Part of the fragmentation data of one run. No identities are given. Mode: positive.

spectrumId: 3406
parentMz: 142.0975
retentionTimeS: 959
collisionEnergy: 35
mzs: [96.066,97.995,101.001,114.102,124.062,124.952]
intensities: [0.07,1.00,0.07,0.20,0.60,0.12]

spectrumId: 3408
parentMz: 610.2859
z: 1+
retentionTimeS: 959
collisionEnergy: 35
mzs: [195.117,196.154,236.269,237.262,365.166,366.210,368.237,369.165,397.248,398.248,435.208,436.092,437.152,448.271,449.186,578.228,593.259]
intensities: [0.17,0.06,0.07,0.05,0.08,0.16,0.06,0.07,0.49,1.00,0.04,0.06,0.12,0.58,0.95,0.40,0.06]

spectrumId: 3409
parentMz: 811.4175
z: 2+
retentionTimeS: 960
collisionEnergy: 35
mzs: [666.581,680.267,680.997,722.976,728.096,736.803,737.456,788.513,793.642,802.014,1065.396,1066.465,1164.746,1165.614,1166.568,1221.607,1222.561]
intensities: [0.15,0.49,0.19,0.12,0.08,1.00,0.38,0.22,0.09,0.05,0.04,0.07,0.09,0.16,0.05,0.04,0.07]

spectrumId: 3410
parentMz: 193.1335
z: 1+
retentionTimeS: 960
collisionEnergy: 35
mzs: [176.113]
intensities: [1.00]

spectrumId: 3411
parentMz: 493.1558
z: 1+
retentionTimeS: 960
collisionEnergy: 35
mzs: [209.140,210.212,331.166,355.137,372.921,379.124,409.070,421.086,439.018,457.045,475.001]
intensities: [0.06,0.04,0.04,0.16,0.06,0.08,0.09,0.14,0.16,1.00,0.89]

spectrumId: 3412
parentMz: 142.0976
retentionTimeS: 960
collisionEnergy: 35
mzs: [98.055,114.112,124.124,124.948]
intensities: [1.00,0.24,0.54,0.08]

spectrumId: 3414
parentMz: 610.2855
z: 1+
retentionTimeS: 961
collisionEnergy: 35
mzs: [195.074,196.236,236.232,365.248,366.278,368.299,369.216,397.213,398.237,435.473,436.216,437.168,448.227,449.183,577.492,578.279,592.299,593.351]
intensities: [0.15,0.07,0.08,0.04,0.16,0.07,0.11,0.54,1.00,0.04,0.05,0.13,0.49,0.98,0.04,0.37,0.04,0.04]

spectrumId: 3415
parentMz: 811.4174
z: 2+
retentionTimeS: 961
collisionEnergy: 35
mzs: [666.198,667.028,680.199,680.886,722.843,723.507,728.078,736.742,737.458,788.320,788.977,794.000,1065.444,1066.480,1164.486,1165.496,1166.562,1222.564]
intensities: [0.14,0.05,0.51,0.20,0.14,0.05,0.07,1.00,0.37,0.20,0.07,0.10,0.06,0.10,0.09,0.23,0.06,0.09]

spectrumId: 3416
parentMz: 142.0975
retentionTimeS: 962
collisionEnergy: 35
mzs: [96.073,98.067,111.908,114.143,124.004,125.120,132.973]
intensities: [0.16,1.00,0.04,0.17,0.56,0.21,0.10]

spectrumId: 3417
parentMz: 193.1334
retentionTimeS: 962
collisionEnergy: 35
mzs: [176.112]
intensities: [1.00]

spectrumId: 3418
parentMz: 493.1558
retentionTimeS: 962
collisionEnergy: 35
mzs: [191.195,209.170,210.229,330.124,331.199,355.159,372.955,379.149,409.073,421.081,427.233,439.031,457.010,474.990,484.531]
intensities: [0.14,0.39,0.52,0.13,0.42,0.26,0.06,0.06,0.10,0.11,0.05,0.14,1.00,1.00,0.06]

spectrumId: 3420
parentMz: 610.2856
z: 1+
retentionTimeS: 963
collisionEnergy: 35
mzs: [195.155,196.219,236.173,237.175,365.223,366.168,368.279,369.209,397.242,398.261,436.155,437.227,448.175,449.191,577.641,578.297,592.272]
intensities: [0.15,0.07,0.06,0.04,0.08,0.14,0.07,0.08,0.45,0.98,0.08,0.12,0.41,1.00,0.05,0.33,0.05]

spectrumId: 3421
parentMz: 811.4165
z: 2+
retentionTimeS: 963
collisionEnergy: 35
mzs: [666.281,680.173,680.937,722.957,727.937,736.459,737.094,788.315,788.997,793.810,1066.448,1164.552,1165.522,1166.566,1222.470]
intensities: [0.12,0.37,0.17,0.11,0.07,0.17,1.00,0.15,0.06,0.08,0.07,0.07,0.13,0.07,0.07]

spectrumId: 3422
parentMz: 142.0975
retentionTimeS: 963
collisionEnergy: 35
mzs: [60.082,96.119,97.930,100.135,114.074,124.075,125.126]
intensities: [0.08,0.12,1.00,0.14,0.12,0.45,0.13]

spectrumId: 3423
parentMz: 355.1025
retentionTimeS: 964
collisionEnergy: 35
mzs: [163.040,310.014]
intensities: [1.00,0.05]

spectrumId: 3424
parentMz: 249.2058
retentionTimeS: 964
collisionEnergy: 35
mzs: [86.094,115.081,163.058,164.902,173.155,175.134,180.032,183.086,189.105,193.186,203.123,205.160,207.139,213.136,221.059,231.183,232.171,240.219]
intensities: [0.23,0.31,0.06,0.08,1.00,0.27,0.05,0.09,0.06,0.18,0.27,0.05,0.16,0.06,0.24,0.56,0.05,0.05]

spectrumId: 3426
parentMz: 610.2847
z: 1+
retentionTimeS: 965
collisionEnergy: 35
mzs: [195.147,196.169,236.147,237.252,365.365,366.223,368.193,369.183,397.199,398.241,436.203,437.258,448.174,449.208,578.250]
intensities: [0.13,0.06,0.07,0.05,0.08,0.12,0.06,0.12,0.43,1.00,0.07,0.11,0.45,0.92,0.34]

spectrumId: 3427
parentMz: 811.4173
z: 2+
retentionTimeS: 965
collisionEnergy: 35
mzs: [666.518,680.392,722.606,723.242,736.806,737.466,788.273,788.951,793.687,995.419,1065.450,1066.477,1164.512,1165.525,1166.582,1222.450]
intensities: [0.13,0.58,0.05,0.11,1.00,0.35,0.14,0.07,0.09,0.06,0.06,0.08,0.07,0.18,0.07,0.05]

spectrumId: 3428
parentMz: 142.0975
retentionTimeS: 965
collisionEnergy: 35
mzs: [60.080,87.897,98.061,100.048,113.952,124.135,125.046,132.992]
intensities: [0.16,0.04,1.00,0.13,0.24,0.62,0.14,0.08]

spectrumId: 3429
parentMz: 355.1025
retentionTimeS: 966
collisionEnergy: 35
mzs: [163.065,337.123]
intensities: [1.00,0.06]

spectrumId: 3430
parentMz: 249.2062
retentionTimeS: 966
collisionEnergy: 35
mzs: [101.126,114.955,117.051,173.199,175.148,192.992,203.078,231.114,232.212,240.021]
intensities: [0.06,0.27,0.13,1.00,0.14,0.05,0.11,0.26,0.04,0.05]

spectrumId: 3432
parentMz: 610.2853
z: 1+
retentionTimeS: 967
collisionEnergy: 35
mzs: [195.058,196.146,236.162,237.207,365.215,366.226,368.252,369.246,397.188,398.194,436.357,437.162,448.209,449.194,578.311]
intensities: [0.14,0.06,0.07,0.04,0.07,0.15,0.04,0.08,0.42,0.97,0.08,0.15,0.45,1.00,0.39]

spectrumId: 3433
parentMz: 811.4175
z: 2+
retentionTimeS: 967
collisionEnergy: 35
mzs: [666.455,680.307,722.978,728.193,736.945,738.010,788.337,788.960,793.679,1066.594,1164.480,1165.517,1166.473,1222.497]
intensities: [0.14,0.50,0.12,0.05,1.00,0.05,0.14,0.06,0.06,0.05,0.07,0.12,0.05,0.09]

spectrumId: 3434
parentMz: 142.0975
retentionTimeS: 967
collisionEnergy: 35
mzs: [60.024,82.075,98.035,101.135,114.131,124.068,125.043]
intensities: [0.18,0.06,1.00,0.07,0.16,0.52,0.15]

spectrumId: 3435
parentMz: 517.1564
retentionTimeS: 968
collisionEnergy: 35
mzs: [163.052,288.258,324.829,355.039]
intensities: [1.00,0.04,0.58,0.17]

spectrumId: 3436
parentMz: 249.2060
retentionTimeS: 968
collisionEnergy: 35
mzs: [101.096,114.918,117.098,173.187,175.079,193.111,203.217,221.099,231.182]
intensities: [0.07,0.29,0.17,1.00,0.17,0.07,0.12,0.08,0.16]

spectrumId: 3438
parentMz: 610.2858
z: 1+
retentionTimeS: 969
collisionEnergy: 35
mzs: [195.023,196.199,236.146,365.242,366.284,368.255,369.310,397.219,398.321,436.171,437.171,448.224,449.321,578.177,593.281]
intensities: [0.14,0.07,0.04,0.05,0.10,0.06,0.09,0.43,1.00,0.07,0.12,0.41,0.95,0.36,0.05]

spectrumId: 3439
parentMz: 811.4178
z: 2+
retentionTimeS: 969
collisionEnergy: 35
mzs: [666.218,666.946,680.244,680.961,722.749,723.508,728.014,736.780,737.484,788.497,793.532,995.387,1066.491,1164.463,1165.505,1166.567,1222.529]
intensities: [0.12,0.07,0.55,0.16,0.11,0.06,0.06,1.00,0.29,0.25,0.09,0.05,0.09,0.09,0.23,0.05,0.07]

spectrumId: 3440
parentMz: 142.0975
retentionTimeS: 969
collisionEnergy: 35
mzs: [60.057,85.943,96.104,98.015,101.055,114.094,124.098]
intensities: [0.14,0.05,0.16,1.00,0.07,0.14,0.67]

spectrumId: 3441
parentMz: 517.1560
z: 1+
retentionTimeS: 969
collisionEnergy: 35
mzs: [163.094,324.850,354.921]
intensities: [1.00,0.63,0.16]

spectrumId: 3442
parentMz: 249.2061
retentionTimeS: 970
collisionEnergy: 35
mzs: [100.975,115.094,117.050,173.174,175.133,189.111,192.072,193.059,203.188,204.229,207.064,213.212,220.087,221.090,227.771,231.114,232.182,240.923]
intensities: [0.05,0.26,0.10,1.00,0.22,0.12,0.13,0.11,0.21,0.05,0.08,0.05,0.07,0.09,0.08,0.42,0.06,0.07]

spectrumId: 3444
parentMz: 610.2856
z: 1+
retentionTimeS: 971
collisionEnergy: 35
mzs: [195.090,236.110,365.267,366.261,368.263,369.227,397.245,398.325,436.288,437.271,448.221,449.197,578.332,593.314]
intensities: [0.14,0.06,0.06,0.11,0.07,0.11,0.44,1.00,0.07,0.08,0.40,0.90,0.31,0.05]

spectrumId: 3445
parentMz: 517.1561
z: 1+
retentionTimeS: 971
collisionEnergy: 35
mzs: [163.097,324.331,324.997,354.911]
intensities: [1.00,0.06,0.45,0.13]

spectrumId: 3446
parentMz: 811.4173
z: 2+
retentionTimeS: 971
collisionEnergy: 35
mzs: [666.161,680.382,723.062,728.122,736.946,788.315,789.065,793.624,1066.341,1164.509,1165.542,1166.496,1222.493]
intensities: [0.10,0.52,0.11,0.07,1.00,0.14,0.07,0.10,0.05,0.05,0.12,0.06,0.05]

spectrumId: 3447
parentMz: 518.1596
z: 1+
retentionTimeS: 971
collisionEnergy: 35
mzs: [163.041,164.093,299.859,306.975,325.083,325.971,356.134,371.130,385.699,387.400,389.076,424.414,459.273,460.073,487.433,500.129,501.358,508.723]
intensities: [1.00,0.75,0.07,0.05,0.47,0.50,0.37,0.09,0.10,0.06,0.30,0.07,0.05,0.06,0.05,0.31,0.07,0.05]

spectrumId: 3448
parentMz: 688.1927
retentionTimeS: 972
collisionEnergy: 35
mzs: [273.125,284.073,315.086,393.971,399.150,416.079,417.145,435.114,555.862,566.915]
intensities: [1.00,0.13,0.05,0.21,0.04,0.25,0.14,0.12,0.06,0.09]

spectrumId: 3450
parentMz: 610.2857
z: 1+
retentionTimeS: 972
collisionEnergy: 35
mzs: [195.186,196.215,236.159,365.161,366.226,368.223,369.260,397.250,398.240,436.179,437.206,448.203,449.250,578.229,592.245]
intensities: [0.16,0.06,0.07,0.06,0.12,0.06,0.12,0.41,1.00,0.07,0.15,0.46,0.91,0.36,0.05]

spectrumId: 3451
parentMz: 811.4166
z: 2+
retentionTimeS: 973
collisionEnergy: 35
mzs: [666.331,680.344,681.392,722.956,728.025,736.758,737.540,788.299,788.958,793.831,802.168,1065.438,1066.489,1164.565,1165.557,1166.567,1222.540,1223.596]
intensities: [0.14,0.63,0.04,0.21,0.06,1.00,0.35,0.17,0.06,0.08,0.05,0.05,0.07,0.11,0.21,0.05,0.09,0.05]

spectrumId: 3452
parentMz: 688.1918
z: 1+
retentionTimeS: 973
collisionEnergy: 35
mzs: [273.098,284.116,315.081,393.892,416.009,417.114,435.037,555.836,566.858]
intensities: [1.00,0.11,0.05,0.17,0.23,0.13,0.15,0.05,0.11]

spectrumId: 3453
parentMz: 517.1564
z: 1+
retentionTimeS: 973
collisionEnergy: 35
mzs: [163.123,324.922,354.139,355.049,388.117,498.207,499.094]
intensities: [1.00,0.45,0.04,0.09,0.04,0.04,0.11]

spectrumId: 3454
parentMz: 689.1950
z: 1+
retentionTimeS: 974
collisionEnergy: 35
mzs: [254.189,273.064,274.169,284.069,285.116,316.207,340.268,394.104,395.108,400.105,416.064,417.088,418.144,435.018,436.039,556.312,557.022,567.937]
intensities: [0.05,0.97,1.00,0.17,0.08,0.05,0.06,0.18,0.19,0.05,0.25,0.38,0.19,0.11,0.17,0.07,0.05,0.13]

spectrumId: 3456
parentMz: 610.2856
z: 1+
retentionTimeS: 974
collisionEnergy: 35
mzs: [195.068,196.189,236.195,365.275,366.271,368.326,369.248,397.210,398.222,437.205,448.199,449.262,578.235,592.310,593.182]
intensities: [0.14,0.07,0.05,0.07,0.13,0.07,0.12,0.49,0.95,0.13,0.52,1.00,0.31,0.04,0.05]

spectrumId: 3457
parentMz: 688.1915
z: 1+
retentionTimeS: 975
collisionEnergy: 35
mzs: [273.057,284.083,315.112,393.962,416.080,417.054,435.141,555.967,566.852]
intensities: [1.00,0.11,0.04,0.18,0.26,0.13,0.13,0.05,0.11]

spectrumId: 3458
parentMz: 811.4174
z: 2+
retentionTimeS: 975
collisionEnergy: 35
mzs: [666.169,680.018,680.645,722.836,723.551,727.899,736.769,737.512,788.558,794.183,801.915,1065.494,1066.501,1164.670,1165.599,1166.558,1222.518]
intensities: [0.16,0.20,0.45,0.14,0.05,0.05,1.00,0.34,0.24,0.08,0.05,0.06,0.09,0.09,0.17,0.05,0.08]

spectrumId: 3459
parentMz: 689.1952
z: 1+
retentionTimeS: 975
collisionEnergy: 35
mzs: [273.133,274.153,284.056,285.124,315.125,339.371,340.238,393.884,394.882,400.190,405.991,416.084,417.111,418.185,435.149,436.105,556.872,567.788]
intensities: [1.00,0.95,0.18,0.11,0.06,0.05,0.07,0.18,0.24,0.07,0.06,0.27,0.37,0.24,0.15,0.23,0.08,0.19]

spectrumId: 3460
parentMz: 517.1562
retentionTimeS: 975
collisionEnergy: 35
mzs: [163.137,205.097,324.947,354.866,443.773,478.473,498.952,508.123,510.415]
intensities: [1.00,0.19,0.46,0.21,0.04,0.10,0.25,0.06,0.05]

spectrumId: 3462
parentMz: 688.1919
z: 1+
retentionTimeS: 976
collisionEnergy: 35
mzs: [273.134,284.092,315.075,339.136,393.931,416.094,417.130,434.970,555.897,566.913]
intensities: [1.00,0.12,0.06,0.04,0.19,0.27,0.13,0.15,0.06,0.12]

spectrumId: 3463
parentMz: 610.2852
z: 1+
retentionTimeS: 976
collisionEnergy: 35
mzs: [195.040,196.135,365.205,366.241,368.295,369.328,397.210,398.301,436.117,437.246,448.216,449.218,578.277,592.159,593.190]
intensities: [0.12,0.05,0.07,0.13,0.06,0.09,0.43,1.00,0.06,0.11,0.41,0.95,0.29,0.04,0.04]

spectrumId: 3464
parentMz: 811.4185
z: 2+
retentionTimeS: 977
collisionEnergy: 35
mzs: [666.243,667.013,680.258,681.004,722.822,723.465,727.887,736.767,737.460,788.554,793.656,802.148,1065.314,1066.448,1164.512,1165.521,1166.506,1222.481]
intensities: [0.14,0.05,0.54,0.20,0.13,0.05,0.05,1.00,0.36,0.24,0.17,0.05,0.06,0.10,0.09,0.18,0.05,0.07]

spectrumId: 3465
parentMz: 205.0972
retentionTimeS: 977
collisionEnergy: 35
mzs: [188.045]
intensities: [1.00]

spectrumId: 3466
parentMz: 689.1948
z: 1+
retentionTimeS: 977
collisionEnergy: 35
mzs: [273.092,274.071,284.170,285.119,297.311,316.166,393.799,394.919,400.065,416.021,417.088,418.121,434.965,436.021,556.124,557.000,566.772,567.967]
intensities: [0.91,1.00,0.22,0.09,0.04,0.07,0.18,0.25,0.09,0.29,0.36,0.19,0.13,0.18,0.05,0.11,0.04,0.14]

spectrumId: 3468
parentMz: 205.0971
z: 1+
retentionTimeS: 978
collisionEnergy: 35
mzs: [188.111]
intensities: [1.00]

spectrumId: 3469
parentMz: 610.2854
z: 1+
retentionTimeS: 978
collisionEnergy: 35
mzs: [195.156,196.069,236.213,365.238,366.205,368.228,369.279,397.258,398.259,436.330,437.325,448.216,449.227,578.208]
intensities: [0.14,0.08,0.07,0.07,0.12,0.07,0.11,0.43,0.99,0.09,0.08,0.47,1.00,0.36]

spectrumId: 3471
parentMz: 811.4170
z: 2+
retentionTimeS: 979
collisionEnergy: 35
mzs: [666.166,666.986,680.249,680.995,722.789,723.639,728.281,736.804,737.478,788.421,793.604,995.482,1065.435,1066.472,1164.469,1165.508,1166.557,1222.547]
intensities: [0.13,0.06,0.50,0.22,0.17,0.06,0.07,1.00,0.41,0.27,0.11,0.05,0.08,0.07,0.08,0.23,0.07,0.09]

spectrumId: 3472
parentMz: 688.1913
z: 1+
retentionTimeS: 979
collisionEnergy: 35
mzs: [273.139,284.135,315.071,339.152,393.835,416.076,417.193,435.151,556.066,566.891]
intensities: [1.00,0.15,0.05,0.06,0.19,0.21,0.16,0.13,0.04,0.10]

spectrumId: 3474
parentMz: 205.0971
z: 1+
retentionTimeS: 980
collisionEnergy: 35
mzs: [188.035]
intensities: [1.00]

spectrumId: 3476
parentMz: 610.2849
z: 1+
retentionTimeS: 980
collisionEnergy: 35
mzs: [195.093,196.152,236.199,237.253,365.189,366.329,368.248,369.223,397.199,398.224,436.172,437.209,448.142,449.182,577.623,578.372,592.127,593.213]
intensities: [0.15,0.07,0.09,0.04,0.07,0.10,0.05,0.09,0.46,1.00,0.07,0.11,0.46,0.94,0.05,0.26,0.05,0.04]

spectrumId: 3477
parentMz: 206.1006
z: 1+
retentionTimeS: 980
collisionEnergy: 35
mzs: [189.057]
intensities: [1.00]

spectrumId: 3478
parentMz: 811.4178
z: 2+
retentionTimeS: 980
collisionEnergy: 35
mzs: [666.248,666.931,680.218,680.968,722.976,728.070,736.795,737.473,788.500,793.646,802.093,995.392,1065.374,1066.433,1164.458,1165.480,1166.462,1222.485]
intensities: [0.16,0.04,0.52,0.16,0.18,0.05,1.00,0.34,0.25,0.11,0.06,0.05,0.05,0.07,0.10,0.18,0.08,0.11]

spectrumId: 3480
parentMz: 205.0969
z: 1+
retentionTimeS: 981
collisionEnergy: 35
mzs: [188.101]
intensities: [1.00]

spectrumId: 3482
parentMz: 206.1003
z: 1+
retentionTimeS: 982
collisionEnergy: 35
mzs: [189.084]
intensities: [1.00]

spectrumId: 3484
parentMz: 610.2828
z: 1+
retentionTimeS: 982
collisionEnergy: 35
mzs: [195.137,196.135,236.229,237.254,365.222,366.224,369.304,397.267,398.214,436.271,437.229,448.222,449.214,578.247,592.289,593.300]
intensities: [0.14,0.06,0.06,0.05,0.06,0.15,0.08,0.52,0.97,0.07,0.14,0.45,1.00,0.41,0.04,0.05]

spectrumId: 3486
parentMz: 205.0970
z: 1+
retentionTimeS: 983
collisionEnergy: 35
mzs: [188.091]
intensities: [1.00]

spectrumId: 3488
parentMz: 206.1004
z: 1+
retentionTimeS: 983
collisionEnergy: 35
mzs: [189.067]
intensities: [1.00]

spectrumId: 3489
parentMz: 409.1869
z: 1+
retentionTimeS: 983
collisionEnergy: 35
mzs: [188.157,205.115]
intensities: [0.39,1.00]

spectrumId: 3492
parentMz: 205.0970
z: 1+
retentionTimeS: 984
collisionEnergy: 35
mzs: [188.110]
intensities: [1.00]

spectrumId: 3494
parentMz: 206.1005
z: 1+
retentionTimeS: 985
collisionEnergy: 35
mzs: [189.059]
intensities: [1.00]

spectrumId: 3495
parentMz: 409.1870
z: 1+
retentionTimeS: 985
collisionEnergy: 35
mzs: [146.142,188.156,205.071]
intensities: [0.05,0.40,1.00]

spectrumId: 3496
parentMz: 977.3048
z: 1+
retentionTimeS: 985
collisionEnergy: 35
mzs: [303.057,304.332,446.203,449.017,463.844,464.968,478.033,610.672,653.263,669.158,677.205,722.233,732.348,772.845,797.109,821.552,958.312,960.211]
intensities: [0.73,0.09,0.24,0.10,0.13,0.12,0.20,0.78,0.12,0.55,0.21,0.27,0.42,1.00,0.42,0.26,0.28,0.11]

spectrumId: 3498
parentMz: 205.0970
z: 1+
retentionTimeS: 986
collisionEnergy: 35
mzs: [188.099]
intensities: [1.00]

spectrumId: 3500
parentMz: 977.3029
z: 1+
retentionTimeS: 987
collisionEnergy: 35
mzs: [366.361,376.422,431.222,465.130,542.242,593.361,610.711,612.492,633.252,650.868,704.792,745.457,772.936,791.261,795.242,804.151,814.031,950.252]
intensities: [0.19,0.11,0.11,1.00,0.49,0.12,0.19,0.22,0.12,0.12,0.12,0.12,0.45,0.52,0.26,0.33,0.23,0.25]

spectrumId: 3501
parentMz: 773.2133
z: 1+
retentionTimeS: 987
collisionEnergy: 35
mzs: [303.069,345.198,413.181,449.197,465.131,611.071,626.849]
intensities: [0.44,0.05,0.05,0.12,1.00,0.41,0.57]

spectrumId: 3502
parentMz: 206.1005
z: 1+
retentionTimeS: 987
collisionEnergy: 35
mzs: [189.108]
intensities: [1.00]

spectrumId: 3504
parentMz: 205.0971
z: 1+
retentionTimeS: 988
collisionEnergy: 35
mzs: [188.053]
intensities: [1.00]

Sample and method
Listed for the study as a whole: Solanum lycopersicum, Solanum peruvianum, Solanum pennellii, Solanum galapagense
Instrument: LTQ-FT (Thermo Fisher Scientific)
Sample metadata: cultivar: Micro-Tom; tissue: fruit; organism: Solanum lycopersicum
Study: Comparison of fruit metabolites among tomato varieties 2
